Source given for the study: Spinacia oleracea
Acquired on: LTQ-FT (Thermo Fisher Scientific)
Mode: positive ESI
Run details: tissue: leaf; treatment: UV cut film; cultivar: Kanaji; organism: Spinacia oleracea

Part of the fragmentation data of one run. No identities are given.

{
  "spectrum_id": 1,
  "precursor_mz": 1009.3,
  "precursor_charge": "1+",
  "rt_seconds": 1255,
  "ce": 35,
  "Mz": [347.2, 388.9, 398.3, 404.8, 509.3, 545.5, 658.3, 678.1, 707.8, 763.6, 833.5, 871.3, 879.3, 880.4, 897.5, 904.3, 959.2, 965.5, 977.9, 986.2, 991.0, 992.6],
  "height": [333, 434, 187, 137, 137, 300, 131, 131, 181, 655, 168, 149, 131, 174, 255, 174, 149, 292, 124, 999, 574, 126]
}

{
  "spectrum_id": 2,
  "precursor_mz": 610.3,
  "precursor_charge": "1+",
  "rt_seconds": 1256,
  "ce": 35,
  "Mz": [174.1, 192.2, 195.2, 224.1, 236.2, 348.2, 365.2, 366.2, 368.1, 369.1, 397.2, 398.2, 434.2, 436.1, 437.3, 448.2, 449.2, 577.2, 578.4, 591.3, 592.3],
  "height": [32, 28, 183, 35, 102, 29, 150, 63, 98, 26, 999, 239, 29, 146, 21, 959, 231, 249, 76, 33, 37]
}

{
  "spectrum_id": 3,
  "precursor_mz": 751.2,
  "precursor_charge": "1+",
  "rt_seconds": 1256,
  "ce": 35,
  "Mz": [259.2, 291.1, 311.2, 315.1, 323.1, 325.1, 335.2, 343.2, 347.2, 353.2, 365.2, 373.1, 381.0, 401.2, 419.3, 504.9, 523.2, 541.3, 559.1, 652.2, 668.9, 733.1],
  "height": [68, 131, 497, 106, 999, 956, 166, 92, 76, 66, 80, 72, 75, 266, 151, 74, 229, 191, 896, 84, 69, 74]
}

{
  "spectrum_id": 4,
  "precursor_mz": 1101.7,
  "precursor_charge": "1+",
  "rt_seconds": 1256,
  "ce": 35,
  "Mz": [339.2, 372.3, 391.3, 422.4, 485.3, 486.3, 504.1, 514.2, 607.3, 637.3, 647.2, 665.3, 712.2, 730.4, 833.8, 891.4, 892.5, 970.4, 988.3, 1043.3, 1073.3, 1083.6],
  "height": [67, 35, 28, 22, 192, 73, 44, 24, 116, 21, 242, 999, 22, 27, 24, 50, 25, 30, 27, 195, 25, 277]
}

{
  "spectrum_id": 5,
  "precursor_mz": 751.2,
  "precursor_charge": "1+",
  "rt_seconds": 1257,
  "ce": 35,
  "Mz": [231.0, 291.2, 311.1, 323.2, 325.3, 333.2, 335.3, 345.2, 347.3, 359.3, 377.4, 401.2, 413.1, 419.2, 485.2, 504.9, 523.3, 541.2, 553.3, 559.2, 571.1, 589.2],
  "height": [106, 199, 660, 874, 999, 154, 357, 89, 218, 96, 173, 296, 111, 173, 86, 117, 249, 345, 180, 566, 82, 76]
}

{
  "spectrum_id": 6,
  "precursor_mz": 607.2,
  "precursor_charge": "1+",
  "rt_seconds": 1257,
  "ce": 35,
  "Mz": [363.2, 395.2, 396.2, 575.3],
  "height": [71, 999, 59, 39]
}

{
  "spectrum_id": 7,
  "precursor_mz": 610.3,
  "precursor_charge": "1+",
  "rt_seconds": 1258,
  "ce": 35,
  "Mz": [174.2, 195.1, 196.2, 224.1, 236.2, 348.2, 365.2, 366.3, 368.2, 369.2, 380.3, 397.2, 398.2, 404.1, 436.1, 437.2, 448.2, 449.2, 577.2, 578.3, 591.2, 592.2],
  "height": [30, 173, 20, 27, 86, 21, 125, 43, 114, 21, 22, 984, 230, 23, 124, 22, 999, 222, 220, 81, 24, 24]
}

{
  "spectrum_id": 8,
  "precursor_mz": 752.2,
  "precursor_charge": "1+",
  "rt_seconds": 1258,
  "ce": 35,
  "Mz": [251.2, 291.1, 311.2, 312.2, 323.2, 324.1, 325.1, 326.2, 401.1, 420.2, 450.3, 478.6, 505.1, 524.2, 541.4, 542.2, 559.5, 560.2, 620.6, 647.6, 696.9, 734.1],
  "height": [243, 334, 287, 795, 681, 999, 745, 988, 261, 271, 248, 251, 260, 306, 352, 459, 440, 392, 260, 266, 291, 264]
}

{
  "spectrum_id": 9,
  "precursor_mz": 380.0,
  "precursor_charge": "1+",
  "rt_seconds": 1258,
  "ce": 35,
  "Mz": [310.1, 311.2, 312.0],
  "height": [122, 460, 999]
}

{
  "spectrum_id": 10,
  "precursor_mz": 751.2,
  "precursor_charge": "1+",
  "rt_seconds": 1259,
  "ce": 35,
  "Mz": [291.3, 311.1, 321.1, 323.2, 325.3, 333.2, 335.2, 347.2, 365.3, 383.1, 401.2, 419.2, 435.2, 473.1, 505.0, 523.1, 537.3, 541.1, 559.1, 654.0, 679.1, 713.2],
  "height": [170, 562, 157, 999, 787, 135, 213, 138, 96, 107, 226, 140, 106, 109, 122, 353, 131, 427, 685, 229, 94, 218]
}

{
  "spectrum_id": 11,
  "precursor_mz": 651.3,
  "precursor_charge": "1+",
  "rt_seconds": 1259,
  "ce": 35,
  "Mz": [240.4, 307.1, 338.9, 348.6, 357.0, 369.3, 374.3, 399.3, 436.4, 453.3, 457.4, 463.2, 475.4, 494.2, 534.3, 567.2, 591.3, 601.0, 607.0, 615.5, 619.2, 633.0],
  "height": [80, 88, 65, 73, 191, 138, 88, 175, 80, 92, 251, 92, 69, 69, 96, 111, 108, 267, 522, 138, 999, 467]
}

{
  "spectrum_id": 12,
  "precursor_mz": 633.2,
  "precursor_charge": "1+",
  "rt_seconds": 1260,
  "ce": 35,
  "Mz": [191.1, 209.2, 247.4, 371.1, 421.2, 457.2, 507.1, 532.8, 572.9, 614.9],
  "height": [110, 999, 25, 21, 26, 35, 23, 20, 25, 82]
}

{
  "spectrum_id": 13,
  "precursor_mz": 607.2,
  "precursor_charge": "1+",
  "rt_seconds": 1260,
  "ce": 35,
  "Mz": [363.1, 395.2, 396.1, 575.2],
  "height": [71, 999, 29, 29]
}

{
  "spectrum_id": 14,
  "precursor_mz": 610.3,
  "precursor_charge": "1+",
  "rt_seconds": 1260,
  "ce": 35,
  "Mz": [174.1, 192.1, 195.1, 224.2, 236.1, 336.2, 348.3, 365.2, 366.2, 368.3, 397.3, 398.3, 434.2, 436.1, 437.3, 448.2, 449.2, 577.3, 578.3, 591.2, 592.2],
  "height": [32, 27, 168, 30, 82, 26, 21, 150, 44, 111, 967, 220, 33, 133, 22, 999, 214, 241, 90, 28, 30]
}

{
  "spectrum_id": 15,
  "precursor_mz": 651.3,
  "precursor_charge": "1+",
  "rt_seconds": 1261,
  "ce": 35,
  "Mz": [370.1, 380.1, 389.3, 406.1, 409.2, 423.5, 440.0, 442.5, 457.3, 469.0, 472.8, 475.3, 489.1, 530.1, 532.8, 575.3, 597.0, 607.5, 609.9, 615.3, 619.3, 633.2],
  "height": [51, 54, 186, 105, 54, 147, 91, 119, 334, 111, 58, 57, 89, 156, 64, 67, 180, 54, 118, 54, 468, 999]
}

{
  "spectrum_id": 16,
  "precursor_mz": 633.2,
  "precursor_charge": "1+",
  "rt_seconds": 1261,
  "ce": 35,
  "Mz": [191.1, 209.2, 233.2, 302.6, 385.2, 389.5, 447.3, 452.8, 485.6, 487.2, 503.7, 526.5, 533.1, 536.3, 560.4, 577.4, 589.0, 600.0, 601.2, 614.2, 615.2, 618.5],
  "height": [81, 999, 27, 24, 29, 105, 29, 51, 50, 29, 24, 63, 94, 99, 96, 32, 24, 26, 37, 24, 73, 37]
}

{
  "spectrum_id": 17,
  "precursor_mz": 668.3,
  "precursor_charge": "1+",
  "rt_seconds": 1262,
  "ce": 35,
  "Mz": [191.2, 209.3, 231.1, 248.9, 275.5, 303.1, 389.0, 406.5, 412.8, 421.2, 424.8, 439.2, 457.0, 492.3, 597.1, 607.3, 614.6, 633.0, 639.2, 650.1, 653.9, 655.4],
  "height": [179, 169, 134, 76, 93, 75, 131, 142, 75, 89, 277, 152, 198, 118, 95, 65, 118, 999, 75, 422, 62, 124]
}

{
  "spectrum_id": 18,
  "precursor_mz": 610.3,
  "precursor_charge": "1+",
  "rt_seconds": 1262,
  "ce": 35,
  "Mz": [174.1, 192.1, 195.2, 196.1, 224.1, 236.2, 336.3, 348.2, 365.3, 366.3, 368.2, 397.2, 398.2, 434.1, 436.2, 437.2, 448.2, 449.2, 577.2, 578.3, 591.2, 592.2],
  "height": [36, 20, 179, 24, 31, 102, 20, 29, 125, 40, 131, 999, 236, 34, 107, 24, 989, 220, 223, 80, 21, 31]
}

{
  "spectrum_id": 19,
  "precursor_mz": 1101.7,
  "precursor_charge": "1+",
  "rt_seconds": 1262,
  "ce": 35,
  "Mz": [339.1, 391.3, 485.4, 486.3, 504.3, 514.3, 536.1, 598.1, 607.2, 632.3, 637.2, 647.3, 665.2, 745.3, 834.2, 859.3, 891.1, 892.2, 970.4, 988.4, 1043.3, 1083.6],
  "height": [59, 25, 186, 85, 52, 35, 32, 31, 104, 32, 26, 298, 999, 27, 47, 31, 26, 72, 48, 39, 171, 260]
}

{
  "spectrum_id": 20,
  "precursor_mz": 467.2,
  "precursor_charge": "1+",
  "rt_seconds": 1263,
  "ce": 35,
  "Mz": [147.2, 161.1, 165.3, 189.1, 207.1, 212.4, 215.2, 224.7, 225.3, 273.2, 277.6, 285.2, 286.2, 291.0, 303.2, 377.1, 381.1, 388.2, 396.5, 402.1, 448.4, 449.3],
  "height": [117, 122, 99, 331, 713, 84, 89, 999, 118, 230, 96, 440, 88, 108, 76, 91, 70, 195, 93, 108, 311, 231]
}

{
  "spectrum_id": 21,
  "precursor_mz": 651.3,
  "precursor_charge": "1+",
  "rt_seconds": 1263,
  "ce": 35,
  "Mz": [209.2, 293.0, 299.1, 399.4, 424.9, 457.2, 486.1, 487.1, 488.7, 520.9, 522.1, 529.0, 540.8, 550.7, 556.6, 558.2, 601.3, 607.4, 619.1, 630.3, 632.8, 633.5],
  "height": [211, 125, 116, 210, 347, 782, 185, 228, 297, 156, 311, 284, 206, 190, 152, 126, 246, 126, 999, 202, 425, 154]
}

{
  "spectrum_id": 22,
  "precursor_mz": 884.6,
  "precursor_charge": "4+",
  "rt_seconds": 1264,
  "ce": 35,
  "Mz": [848.4, 865.9, 1016.8, 1053.8, 1065.4, 1071.0, 1085.5, 1091.3, 1092.4, 1098.7, 1108.0, 1108.9, 1114.5, 1121.3, 1124.0, 1127.0, 1127.9, 1130.5, 1135.5, 1136.4, 1140.6, 1146.8],
  "height": [382, 625, 409, 358, 537, 486, 589, 373, 399, 577, 450, 380, 393, 384, 415, 424, 457, 999, 369, 630, 360, 625]
}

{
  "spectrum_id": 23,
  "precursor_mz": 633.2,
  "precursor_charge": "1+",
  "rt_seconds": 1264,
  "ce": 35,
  "Mz": [191.1, 209.2, 300.3, 317.4, 342.8, 355.5, 380.8, 392.1, 396.6, 422.2, 457.0, 463.9, 470.3, 543.5, 571.0, 578.6, 600.3, 606.6, 609.4, 614.6, 616.2, 623.3],
  "height": [55, 999, 26, 29, 52, 41, 28, 37, 29, 38, 104, 85, 36, 31, 41, 91, 27, 88, 26, 104, 24, 29]
}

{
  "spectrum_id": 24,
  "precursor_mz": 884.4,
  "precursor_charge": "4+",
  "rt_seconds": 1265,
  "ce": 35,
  "Mz": [852.6, 865.9, 869.0, 1017.4, 1077.1, 1087.0, 1091.0, 1091.8, 1092.8, 1097.3, 1118.3, 1121.6, 1127.5, 1128.1, 1130.5, 1131.5, 1135.3, 1136.2, 1137.3, 1141.1, 1142.2, 1147.1],
  "height": [216, 286, 216, 230, 242, 257, 263, 268, 270, 196, 401, 202, 266, 300, 999, 322, 302, 279, 192, 361, 251, 186]
}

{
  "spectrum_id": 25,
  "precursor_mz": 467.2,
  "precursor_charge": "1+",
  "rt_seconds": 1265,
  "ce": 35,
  "Mz": [147.1, 149.3, 161.3, 163.1, 189.1, 207.1, 224.6, 225.3, 270.7, 282.4, 327.3, 365.4, 386.8, 389.2, 402.7, 411.2, 423.4, 438.4, 439.2, 448.3, 449.1, 458.6],
  "height": [72, 75, 92, 64, 112, 999, 390, 62, 82, 62, 73, 104, 53, 169, 76, 111, 57, 105, 46, 56, 187, 107]
}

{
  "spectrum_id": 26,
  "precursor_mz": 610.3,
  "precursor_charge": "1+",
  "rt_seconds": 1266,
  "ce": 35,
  "Mz": [174.2, 195.1, 196.1, 224.2, 236.1, 336.2, 365.2, 366.2, 368.3, 369.3, 380.0, 397.2, 398.3, 413.3, 434.3, 436.1, 448.1, 449.2, 577.2, 578.2, 591.2, 592.2],
  "height": [35, 173, 24, 31, 101, 27, 133, 39, 109, 23, 26, 999, 228, 23, 36, 126, 974, 213, 215, 83, 22, 34]
}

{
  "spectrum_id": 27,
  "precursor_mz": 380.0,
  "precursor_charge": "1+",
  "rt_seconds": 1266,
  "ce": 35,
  "Mz": [310.2, 311.2, 312.0],
  "height": [125, 424, 999]
}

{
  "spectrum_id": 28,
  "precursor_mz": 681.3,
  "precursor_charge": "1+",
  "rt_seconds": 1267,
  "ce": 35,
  "Mz": [353.1, 354.1, 365.3, 374.6, 378.2, 400.4, 485.3, 487.3, 494.2, 545.0, 579.4, 588.3, 620.7, 622.6, 629.2, 645.2, 651.2, 652.4, 663.0, 663.6, 665.2, 667.1],
  "height": [466, 336, 327, 217, 217, 265, 327, 223, 699, 301, 345, 579, 554, 241, 464, 269, 206, 348, 999, 425, 424, 835]
}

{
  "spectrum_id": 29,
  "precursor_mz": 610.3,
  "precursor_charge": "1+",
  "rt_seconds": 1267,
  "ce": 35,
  "Mz": [174.1, 192.2, 195.1, 196.2, 224.1, 236.1, 336.2, 365.2, 366.3, 368.2, 369.2, 380.3, 397.2, 398.3, 434.2, 436.0, 437.1, 448.2, 449.2, 577.2, 578.3, 592.2],
  "height": [37, 25, 165, 25, 36, 90, 24, 139, 50, 98, 23, 26, 999, 212, 29, 146, 27, 961, 191, 225, 86, 31]
}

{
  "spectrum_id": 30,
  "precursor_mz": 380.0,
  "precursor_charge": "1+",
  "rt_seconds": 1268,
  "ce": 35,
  "Mz": [310.0, 311.0, 312.0],
  "height": [83, 360, 999]
}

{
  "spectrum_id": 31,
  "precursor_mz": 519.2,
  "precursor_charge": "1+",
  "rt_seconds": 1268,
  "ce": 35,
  "Mz": [155.2, 168.8, 191.5, 202.4, 233.2, 251.0, 269.3, 307.0, 325.0, 337.3, 343.2, 344.2, 367.1, 381.3, 383.2, 459.1, 464.7, 465.4, 475.5, 500.4, 501.2, 502.2],
  "height": [66, 52, 73, 52, 139, 251, 126, 99, 362, 71, 999, 402, 104, 82, 46, 152, 89, 52, 79, 80, 281, 50]
}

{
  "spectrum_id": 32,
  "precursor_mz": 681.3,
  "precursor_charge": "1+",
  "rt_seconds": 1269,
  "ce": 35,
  "Mz": [240.1, 298.5, 374.3, 448.3, 519.1, 531.9, 534.2, 539.0, 574.3, 577.2, 584.4, 589.2, 592.6, 617.9, 623.4, 626.3, 635.1, 652.4, 653.4, 663.1, 666.4, 667.2],
  "height": [595, 418, 273, 497, 999, 404, 275, 535, 290, 362, 321, 463, 522, 344, 514, 414, 416, 308, 264, 686, 644, 904]
}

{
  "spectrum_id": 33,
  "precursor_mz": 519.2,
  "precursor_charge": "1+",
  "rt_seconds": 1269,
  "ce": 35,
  "Mz": [177.3, 209.3, 215.1, 233.3, 251.2, 269.0, 274.9, 307.2, 325.2, 343.2, 344.3, 367.3, 372.5, 381.5, 385.0, 391.2, 420.9, 460.4, 483.4, 487.2, 501.3, 503.0],
  "height": [52, 49, 158, 75, 135, 104, 62, 248, 327, 999, 168, 94, 59, 39, 37, 33, 41, 50, 113, 36, 551, 42]
}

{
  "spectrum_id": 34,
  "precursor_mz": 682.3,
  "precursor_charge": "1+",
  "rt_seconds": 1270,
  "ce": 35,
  "Mz": [214.3, 277.0, 344.6, 354.4, 373.2, 378.4, 413.1, 456.5, 502.1, 504.3, 520.3, 522.6, 526.3, 554.8, 583.5, 591.4, 593.4, 637.8, 638.6, 650.4, 662.5, 663.8],
  "height": [176, 187, 349, 125, 205, 131, 126, 215, 152, 393, 110, 272, 107, 136, 140, 253, 146, 200, 241, 136, 146, 999]
}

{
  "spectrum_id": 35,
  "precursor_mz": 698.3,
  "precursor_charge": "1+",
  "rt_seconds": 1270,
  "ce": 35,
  "Mz": [229.1, 297.2, 325.0, 343.2, 351.2, 397.2, 413.3, 450.5, 475.1, 483.4, 492.2, 514.9, 519.0, 565.1, 583.3, 594.1, 600.3, 625.6, 662.9, 679.1, 680.3, 681.5],
  "height": [323, 406, 211, 155, 200, 290, 256, 169, 451, 480, 157, 245, 200, 522, 999, 212, 180, 200, 267, 270, 835, 244]
}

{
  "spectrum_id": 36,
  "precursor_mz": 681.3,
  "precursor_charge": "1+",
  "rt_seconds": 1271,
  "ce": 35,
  "Mz": [251.2, 372.4, 396.2, 397.4, 421.6, 433.2, 484.6, 495.2, 540.4, 565.2, 608.1, 609.3, 626.1, 636.3, 645.2, 649.6, 652.6, 659.8, 662.7, 664.3, 667.2, 681.1],
  "height": [266, 469, 494, 999, 202, 559, 369, 280, 242, 190, 571, 409, 255, 276, 549, 305, 215, 986, 868, 289, 833, 177]
}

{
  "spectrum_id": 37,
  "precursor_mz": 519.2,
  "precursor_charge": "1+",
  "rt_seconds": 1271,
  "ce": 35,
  "Mz": [167.2, 172.0, 233.2, 251.1, 268.6, 270.9, 275.1, 307.1, 324.1, 325.1, 339.2, 343.1, 344.2, 366.9, 405.5, 415.1, 459.3, 475.6, 478.5, 483.3, 491.3, 501.1],
  "height": [33, 50, 107, 356, 39, 121, 41, 204, 44, 425, 122, 999, 58, 258, 54, 42, 83, 35, 59, 369, 34, 857]
}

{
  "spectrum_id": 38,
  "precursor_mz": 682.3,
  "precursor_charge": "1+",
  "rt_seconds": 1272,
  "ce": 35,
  "Mz": [308.3, 331.3, 344.1, 428.1, 433.3, 436.1, 449.6, 510.8, 522.2, 581.1, 604.2, 609.8, 612.3, 618.0, 637.4, 638.3, 641.4, 643.0, 644.1, 656.8, 663.3, 664.1],
  "height": [209, 611, 354, 337, 303, 344, 577, 241, 388, 240, 269, 800, 476, 330, 835, 346, 216, 264, 596, 241, 240, 999]
}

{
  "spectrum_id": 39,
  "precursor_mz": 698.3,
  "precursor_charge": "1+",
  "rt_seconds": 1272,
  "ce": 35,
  "Mz": [233.4, 325.1, 343.3, 346.2, 380.1, 481.4, 482.1, 483.5, 492.7, 500.8, 518.4, 544.9, 545.7, 550.1, 552.5, 622.2, 635.3, 654.5, 663.1, 666.1, 681.5, 682.6],
  "height": [174, 488, 521, 136, 159, 207, 240, 165, 192, 856, 449, 255, 295, 311, 135, 282, 207, 540, 365, 150, 999, 428]
}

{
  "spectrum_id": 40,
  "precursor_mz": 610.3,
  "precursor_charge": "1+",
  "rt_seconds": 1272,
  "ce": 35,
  "Mz": [174.2, 192.1, 195.2, 224.2, 236.2, 348.2, 365.3, 366.2, 368.2, 369.2, 397.2, 398.3, 413.2, 434.2, 436.1, 437.2, 448.2, 449.2, 577.2, 578.2, 591.2, 592.2],
  "height": [35, 20, 173, 28, 87, 21, 155, 54, 103, 22, 961, 257, 25, 30, 137, 27, 999, 238, 235, 77, 28, 26]
}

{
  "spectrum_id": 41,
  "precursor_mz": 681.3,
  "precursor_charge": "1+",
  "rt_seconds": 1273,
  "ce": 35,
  "Mz": [246.0, 337.3, 361.6, 363.2, 389.2, 395.2, 433.4, 459.9, 465.5, 469.2, 484.3, 487.0, 491.9, 534.4, 537.8, 551.9, 567.2, 603.1, 609.0, 618.4, 624.4, 666.8],
  "height": [103, 97, 115, 194, 261, 219, 450, 402, 151, 231, 121, 152, 103, 280, 127, 97, 297, 228, 140, 115, 474, 999]
}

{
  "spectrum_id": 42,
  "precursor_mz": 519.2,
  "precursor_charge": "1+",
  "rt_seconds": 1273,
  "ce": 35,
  "Mz": [187.4, 215.2, 229.1, 233.4, 251.2, 254.2, 261.2, 289.2, 293.5, 325.1, 335.3, 343.3, 344.5, 367.2, 382.8, 433.2, 450.4, 483.2, 489.3, 494.1, 501.1, 502.1],
  "height": [59, 154, 63, 221, 222, 52, 48, 118, 48, 480, 78, 721, 117, 249, 59, 73, 69, 180, 73, 222, 999, 48]
}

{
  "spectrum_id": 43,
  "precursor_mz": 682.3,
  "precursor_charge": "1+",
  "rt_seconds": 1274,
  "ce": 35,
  "Mz": [281.3, 350.2, 352.3, 381.1, 406.4, 434.3, 512.2, 517.5, 519.1, 526.9, 545.6, 550.0, 573.2, 584.0, 628.0, 632.8, 637.2, 638.6, 646.5, 652.1, 664.4, 665.6],
  "height": [105, 95, 87, 120, 81, 87, 124, 172, 365, 100, 321, 115, 81, 86, 134, 129, 383, 134, 148, 86, 999, 381]
}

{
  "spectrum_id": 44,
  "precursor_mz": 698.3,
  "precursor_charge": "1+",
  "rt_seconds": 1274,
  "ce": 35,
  "Mz": [227.4, 268.9, 395.1, 424.2, 427.1, 463.9, 500.6, 501.4, 503.1, 519.0, 536.4, 569.1, 610.6, 616.7, 624.4, 644.6, 660.0, 662.2, 663.2, 674.1, 680.6, 681.5],
  "height": [275, 254, 258, 157, 164, 427, 576, 178, 238, 941, 142, 176, 141, 186, 129, 151, 348, 522, 472, 133, 240, 999]
}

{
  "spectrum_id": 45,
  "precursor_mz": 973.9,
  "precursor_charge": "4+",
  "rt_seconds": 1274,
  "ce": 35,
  "Mz": [913.3, 937.5, 941.6, 953.9, 955.3, 956.4, 958.1, 1118.3, 1178.9, 1200.0, 1216.9, 1217.8, 1228.4, 1238.1, 1243.2, 1244.1, 1248.8, 1249.8, 1250.8, 1254.6, 1255.6, 1260.1],
  "height": [384, 538, 558, 915, 468, 403, 530, 673, 414, 447, 466, 346, 396, 412, 521, 887, 931, 999, 394, 535, 812, 426]
}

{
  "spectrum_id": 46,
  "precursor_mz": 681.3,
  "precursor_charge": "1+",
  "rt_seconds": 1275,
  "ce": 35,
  "Mz": [240.2, 379.2, 424.1, 426.9, 444.8, 445.7, 456.8, 501.1, 519.3, 544.1, 578.2, 587.9, 592.2, 599.6, 626.4, 628.0, 645.3, 652.2, 659.0, 663.1, 666.7, 667.5],
  "height": [179, 179, 275, 165, 283, 219, 180, 309, 168, 274, 218, 352, 151, 618, 173, 729, 300, 508, 244, 711, 999, 209]
}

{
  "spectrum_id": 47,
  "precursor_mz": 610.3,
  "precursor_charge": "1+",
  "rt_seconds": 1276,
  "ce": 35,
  "Mz": [174.3, 195.2, 196.2, 224.2, 236.2, 336.2, 365.2, 366.3, 368.1, 369.2, 397.2, 398.3, 404.1, 434.2, 436.1, 437.2, 448.2, 449.2, 577.2, 578.3, 591.2, 592.2],
  "height": [29, 171, 28, 30, 93, 24, 148, 72, 110, 26, 999, 247, 24, 34, 149, 24, 976, 228, 198, 96, 21, 38]
}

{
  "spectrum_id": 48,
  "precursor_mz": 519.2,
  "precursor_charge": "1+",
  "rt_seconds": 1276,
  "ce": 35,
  "Mz": [175.1, 189.5, 252.2, 258.3, 281.2, 323.2, 325.2, 339.2, 343.3, 344.3, 345.1, 351.3, 355.1, 356.9, 372.4, 406.1, 421.1, 446.3, 453.6, 490.8, 501.2, 502.4],
  "height": [171, 128, 149, 121, 129, 128, 199, 273, 271, 135, 128, 171, 121, 490, 440, 113, 156, 85, 270, 505, 999, 686]
}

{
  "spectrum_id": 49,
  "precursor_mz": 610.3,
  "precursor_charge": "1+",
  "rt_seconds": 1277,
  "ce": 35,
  "Mz": [174.2, 192.1, 195.1, 196.2, 224.2, 236.2, 336.3, 348.4, 365.2, 366.2, 368.2, 397.2, 398.2, 434.3, 436.1, 437.2, 448.1, 449.1, 577.2, 578.2, 591.3, 592.3],
  "height": [31, 22, 170, 21, 31, 97, 23, 21, 120, 48, 110, 969, 214, 27, 133, 20, 999, 220, 242, 91, 21, 27]
}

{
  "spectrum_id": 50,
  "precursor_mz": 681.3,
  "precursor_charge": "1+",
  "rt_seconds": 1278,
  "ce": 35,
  "Mz": [215.5, 309.1, 350.8, 366.4, 380.5, 438.1, 449.7, 452.0, 469.1, 501.3, 504.9, 534.5, 563.6, 574.7, 607.1, 619.0, 637.1, 652.5, 654.9, 662.6, 663.2, 667.2],
  "height": [79, 157, 79, 63, 97, 85, 293, 112, 73, 97, 181, 71, 234, 103, 425, 123, 217, 105, 282, 101, 384, 999]
}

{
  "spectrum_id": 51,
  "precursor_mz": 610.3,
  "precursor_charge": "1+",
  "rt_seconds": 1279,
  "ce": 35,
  "Mz": [174.2, 192.1, 195.1, 224.2, 236.2, 336.3, 365.2, 366.3, 368.2, 397.2, 398.2, 413.2, 434.2, 435.5, 436.1, 437.1, 448.2, 449.2, 577.3, 578.2, 592.3],
  "height": [31, 21, 183, 33, 93, 31, 151, 56, 106, 969, 261, 26, 25, 21, 109, 32, 999, 230, 256, 102, 23]
}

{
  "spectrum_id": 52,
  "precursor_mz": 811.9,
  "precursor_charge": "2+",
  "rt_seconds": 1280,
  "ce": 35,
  "Mz": [666.1, 666.9, 680.2, 680.8, 681.5, 722.9, 723.6, 728.3, 736.7, 737.5, 788.2, 789.0, 793.8, 1065.3, 1066.3, 1067.4, 1164.5, 1165.5, 1166.5, 1221.6, 1222.5, 1223.5],
  "height": [251, 207, 695, 366, 107, 178, 146, 81, 999, 759, 88, 171, 173, 59, 96, 65, 167, 266, 184, 66, 114, 76]
}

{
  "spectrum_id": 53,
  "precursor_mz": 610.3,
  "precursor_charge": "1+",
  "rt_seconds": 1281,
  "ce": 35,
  "Mz": [174.1, 195.1, 224.3, 236.2, 336.2, 348.2, 365.2, 366.3, 368.1, 369.3, 380.3, 397.2, 398.2, 434.2, 436.2, 437.1, 448.2, 449.2, 577.2, 578.2, 591.3, 592.3],
  "height": [39, 164, 26, 99, 26, 26, 142, 42, 98, 27, 23, 992, 244, 27, 113, 30, 999, 240, 245, 101, 24, 29]
}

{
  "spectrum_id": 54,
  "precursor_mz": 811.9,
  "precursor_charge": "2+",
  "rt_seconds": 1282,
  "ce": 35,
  "Mz": [666.2, 666.8, 680.2, 681.0, 723.0, 727.8, 728.5, 736.7, 737.4, 788.5, 793.6, 794.4, 995.3, 1065.3, 1066.4, 1067.4, 1164.6, 1165.5, 1166.4, 1221.7, 1222.5, 1223.5],
  "height": [243, 134, 693, 396, 293, 61, 59, 999, 608, 216, 113, 52, 61, 59, 128, 54, 128, 233, 143, 58, 160, 87]
}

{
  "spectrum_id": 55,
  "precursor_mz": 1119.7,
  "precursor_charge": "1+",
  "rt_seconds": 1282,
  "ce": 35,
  "Mz": [549.2, 617.3, 820.2, 925.0, 937.5, 943.5, 994.0, 1100.9],
  "height": [200, 672, 600, 470, 356, 356, 999, 740]
}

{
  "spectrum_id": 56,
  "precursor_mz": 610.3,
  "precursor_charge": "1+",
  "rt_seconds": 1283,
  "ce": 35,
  "Mz": [174.1, 192.2, 195.2, 224.2, 236.1, 336.1, 348.2, 365.2, 366.2, 368.1, 397.2, 398.2, 413.3, 434.2, 436.2, 437.3, 448.2, 449.2, 577.2, 578.2, 591.2, 592.3],
  "height": [32, 24, 150, 35, 86, 24, 25, 144, 47, 118, 998, 233, 32, 28, 107, 23, 999, 211, 238, 81, 23, 31]
}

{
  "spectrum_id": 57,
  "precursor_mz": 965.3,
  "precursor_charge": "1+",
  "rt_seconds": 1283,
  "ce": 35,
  "Mz": [318.3, 332.0, 333.2, 339.2, 345.2, 375.2, 447.3, 465.1, 492.2, 537.0, 632.1, 638.3, 681.2, 710.3, 717.1, 772.3, 777.3, 802.5, 810.6, 866.1, 932.8, 937.4],
  "height": [490, 999, 888, 704, 271, 283, 90, 362, 90, 242, 194, 76, 140, 131, 139, 176, 91, 111, 71, 201, 363, 90]
}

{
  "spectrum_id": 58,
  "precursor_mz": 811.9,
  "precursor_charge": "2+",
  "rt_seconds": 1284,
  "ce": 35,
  "Mz": [666.2, 667.0, 680.2, 681.0, 723.0, 728.6, 736.7, 737.4, 738.0, 788.5, 793.5, 794.4, 995.3, 1065.4, 1066.4, 1067.4, 1164.5, 1165.5, 1166.6, 1221.5, 1222.6, 1223.6],
  "height": [242, 123, 711, 366, 259, 84, 999, 420, 107, 250, 124, 53, 55, 65, 130, 62, 88, 285, 119, 60, 168, 54]
}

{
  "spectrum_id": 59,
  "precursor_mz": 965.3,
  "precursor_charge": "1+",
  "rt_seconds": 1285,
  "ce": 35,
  "Mz": [299.2, 333.2, 339.2, 375.2, 453.1, 465.3, 477.4, 479.1, 639.2, 640.6, 752.4, 770.5, 802.4, 826.2, 861.1, 866.8, 870.0, 929.6, 932.6, 934.6, 941.4, 947.1],
  "height": [80, 999, 396, 146, 117, 226, 61, 61, 132, 94, 96, 141, 215, 79, 239, 60, 76, 57, 119, 98, 166, 211]
}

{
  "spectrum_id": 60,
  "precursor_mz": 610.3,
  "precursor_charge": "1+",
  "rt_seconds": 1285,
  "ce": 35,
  "Mz": [174.2, 192.2, 195.1, 224.1, 236.1, 348.3, 365.2, 366.2, 368.2, 369.2, 397.2, 398.2, 434.1, 435.6, 436.2, 437.2, 448.2, 449.3, 577.3, 578.3, 591.2, 592.2],
  "height": [28, 23, 175, 34, 93, 28, 137, 59, 103, 30, 975, 239, 31, 25, 123, 27, 999, 245, 220, 81, 21, 25]
}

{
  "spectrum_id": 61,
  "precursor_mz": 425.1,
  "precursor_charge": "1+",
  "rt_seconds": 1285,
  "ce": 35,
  "Mz": [249.3, 262.3, 263.0, 281.2, 282.2, 356.9, 370.4, 375.2, 380.3, 383.3, 389.2, 398.1, 406.9, 409.2],
  "height": [52, 24, 27, 31, 34, 24, 29, 31, 27, 24, 61, 21, 999, 28]
}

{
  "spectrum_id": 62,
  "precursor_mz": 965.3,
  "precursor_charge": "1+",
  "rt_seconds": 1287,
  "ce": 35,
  "Mz": [287.1, 299.1, 308.1, 317.8, 331.2, 332.2, 333.1, 339.2, 375.3, 407.6, 465.0, 507.4, 626.7, 657.2, 796.5, 811.3, 859.8, 896.3, 898.2, 941.5, 947.0, 947.6],
  "height": [197, 186, 192, 225, 237, 211, 366, 188, 640, 234, 294, 166, 999, 178, 358, 262, 315, 641, 259, 231, 422, 154]
}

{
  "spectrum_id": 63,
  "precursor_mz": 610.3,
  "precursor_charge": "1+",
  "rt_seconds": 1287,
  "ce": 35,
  "Mz": [174.1, 192.2, 195.2, 224.3, 236.1, 336.2, 348.2, 365.2, 366.2, 368.2, 369.3, 397.2, 398.3, 436.1, 437.3, 448.1, 449.2, 577.2, 578.3, 592.2],
  "height": [31, 29, 180, 24, 96, 27, 20, 142, 54, 114, 24, 999, 227, 138, 21, 963, 225, 251, 84, 27]
}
